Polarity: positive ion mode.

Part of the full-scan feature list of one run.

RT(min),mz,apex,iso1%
0.70,223.993,5.5e2,-
0.70,182.967,4.8e2,-
0.70,671.841,3.8e2,-
0.70,111.012,3.8e2,-
0.70,640.886,3.6e2,-
0.70,638.890,3.0e2,-
0.70,641.881,3.0e2,-
0.70,413.887,2.9e2,-
0.70,639.891,2.6e2,-
0.70,642.881,2.3e2,-
0.70,128.023,2.2e2,-
0.70,225.993,2.1e2,-
0.71,110.001,1.0e3,-
0.71,213.920,4.9e2,-
0.71,254.946,4.6e2,28
0.71,112.008,3.6e2,-
0.71,669.843,3.4e2,-
0.71,670.848,3.2e2,-
0.71,672.836,2.7e2,66
0.71,382.934,2.5e2,-
0.71,114.990,2.0e2,-
0.71,112.970,2.0e2,-
0.71,702.799,1.7e2,58
0.71,384.928,1.5e2,-
0.71,201.979,1.4e2,-
0.71,383.934,1.3e2,-
0.72,140.964,4.7e2,-
0.72,200.977,3.7e2,-
0.72,224.998,2.0e2,-
0.72,299.910,1.7e2,-
0.72,184.968,1.7e2,-
0.72,151.040,1.5e2,-
0.72,415.884,1.4e2,-
0.72,202.977,1.3e2,-
0.73,231.929,2.1e2,-
0.73,384.932,1.4e2,-
0.76,321.877,2.3e2,-
0.78,542.734,1.1e3,-
0.78,442.801,3.2e2,-
0.78,778.660,1.2e2,-
0.79,458.774,8.4e2,-
0.79,460.773,3.8e2,-
0.79,274.879,3.8e2,-
0.79,632.660,3.4e2,-
0.79,290.848,4.0e3,-
0.79,206.884,2.4e3,-
0.79,122.925,1.4e3,-
0.79,292.850,1.3e3,-
0.79,208.890,6.9e2,-
0.79,124.926,2.7e2,-
0.79,374.817,2.0e2,-
0.79,294.850,1.7e2,-
0.81,112.899,6.5e2,-
0.82,175.123,5.2e2,-
0.83,185.038,1.2e3,-
0.83,104.100,8.7e2,-
0.85,148.061,7.5e2,-
0.85,130.047,7.1e2,-
0.85,147.079,5.0e2,-
0.85,102.055,2.0e2,-
0.85,258.113,1.6e2,-
0.86,215.025,2.6e2,-
0.87,219.030,2.7e2,-
0.89,455.119,9.8e2,-
0.89,381.084,5.5e2,-
0.89,457.117,1.5e2,-
0.90,138.055,5.6e2,-
0.91,116.071,4.8e2,-
0.91,489.194,1.8e2,-
0.92,543.136,1.4e3,23
0.92,325.114,9.2e2,-
0.92,335.068,5.7e2,-
0.92,343.129,5.1e2,-
0.92,276.123,4.7e2,-
0.92,705.191,4.4e2,37
0.92,148.064,4.0e2,-
0.92,361.143,1.7e2,-
0.92,163.063,1.5e2,-
0.92,161.099,1.4e2,-
0.93,348.072,1.4e3,-
0.93,127.041,3.8e2,-
0.93,145.054,2.6e2,-
0.93,123.058,1.8e2,-
0.94,1407.446,2.0e2,-
0.94,279.052,1.2e2,-
0.95,381.065,4.9e3,-
0.95,382.085,1.2e3,-
0.95,383.083,9.5e2,16
0.95,723.204,8.0e2,27
0.95,365.109,6.2e2,18
0.95,1065.338,3.3e2,-
0.95,476.170,1.6e2,-
0.96,263.020,5.9e2,-
0.96,460.207,4.4e2,-
0.97,277.039,2.7e2,-
0.98,242.995,4.5e2,-
0.98,517.013,2.1e2,-
0.98,623.066,1.4e2,-
1.01,859.135,1.4e2,-
1.32,484.121,3.6e2,-
